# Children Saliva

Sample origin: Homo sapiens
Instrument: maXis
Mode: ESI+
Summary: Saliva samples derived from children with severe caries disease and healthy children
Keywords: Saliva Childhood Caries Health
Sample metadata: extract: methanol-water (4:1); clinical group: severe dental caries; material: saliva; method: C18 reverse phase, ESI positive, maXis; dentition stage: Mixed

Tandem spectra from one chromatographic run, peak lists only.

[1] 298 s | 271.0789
mz,intensity
81.0686,17
121.1009,20
159.0493,16
163.1469,19
197.0321,10
212.0887,26
218.1759,20
227.2542,12
229.2077,14
239.0537,36
240.0541,21
246.9990,9
251.1979,11
253.0663,11
254.0730,78
254.2074,10
255.0759,16
255.2075,19
271.0820,100

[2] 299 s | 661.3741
mz,intensity
177.0893,40
207.0994,47
253.1362,4
283.1511,100
284.1508,11
301.1578,9
315.1779,99
316.1790,13
629.3471,5

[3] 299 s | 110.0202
mz,intensity
87.0063,27
95.9519,47
99.0079,39
110.0200,100

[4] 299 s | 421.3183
mz,intensity
177.0962,8
185.1544,10
208.1433,19
218.1227,10
227.0052,7
250.1862,8
274.2009,11
284.1502,10
303.2159,10
311.2225,9
323.0464,11
325.0648,9
333.1636,10
357.2122,11
376.2564,100
377.2606,65
380.0663,9
383.0561,9
401.2215,8
418.9134,8
419.2305,19
421.3129,42

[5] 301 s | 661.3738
mz,intensity
177.0869,38
178.0944,29
207.1010,89
276.8560,17
283.1590,36
315.1742,100
322.0702,17
324.0099,15
367.3975,27
392.6879,26
434.9066,14
435.0347,17
469.3204,14
498.6591,20
543.1267,20
581.9261,16
600.1479,19
604.9398,22
618.5916,17
620.2673,20
629.3432,14
659.4677,28

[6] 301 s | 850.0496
mz,intensity
198.1207,19
256.9999,18
257.9728,25
297.9549,19
316.9172,18
367.8245,21
380.8076,25
434.9555,24
540.6697,22
546.2708,18
558.9078,23
563.9507,26
598.1538,24
638.9827,20
661.0380,30
675.9764,45
697.3807,28
753.7706,25
769.0477,18
772.8925,19
808.0001,100
850.0601,89

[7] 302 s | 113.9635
mz,intensity
90.9442,9
113.9613,100

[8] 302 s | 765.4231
mz,intensity
162.9577,19
177.0859,23
207.1033,53
283.1474,100
284.1524,19
301.1709,19
311.3218,21
315.1974,33
329.1955,49
346.1381,23
359.2112,33
389.2227,24
413.7751,20
445.2233,18
447.2299,23
552.2819,24
593.0181,22
662.9954,18
673.3782,24
703.3868,23
709.8061,20
734.4048,23

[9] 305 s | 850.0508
mz,intensity
225.9566,17
299.0133,15
403.0710,10
431.8157,14
451.9513,16
453.9450,14
459.2373,15
487.8606,12
489.8969,12
543.8845,20
545.0443,18
563.9802,15
569.5706,18
631.1547,15
645.3443,12
654.2543,19
678.9937,17
715.0186,12
765.9338,14
808.0057,100
809.0013,22
850.0506,28

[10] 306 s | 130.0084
mz,intensity
88.9805,62
99.0088,55
110.0181,100
130.0066,79

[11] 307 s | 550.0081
mz,intensity
131.9795,24
133.9687,12
143.9657,16
166.0283,14
271.0898,12
367.1517,14
381.3282,17
382.2033,13
431.8899,11
471.2073,22
485.8785,12
491.1472,14
498.1874,14
509.0018,33
517.9932,15
519.0125,15
523.9722,16
526.4937,30
526.9848,100
537.5037,14
547.3383,19
548.3602,16

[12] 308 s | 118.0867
mz,intensity
117.0513,4
118.0865,100
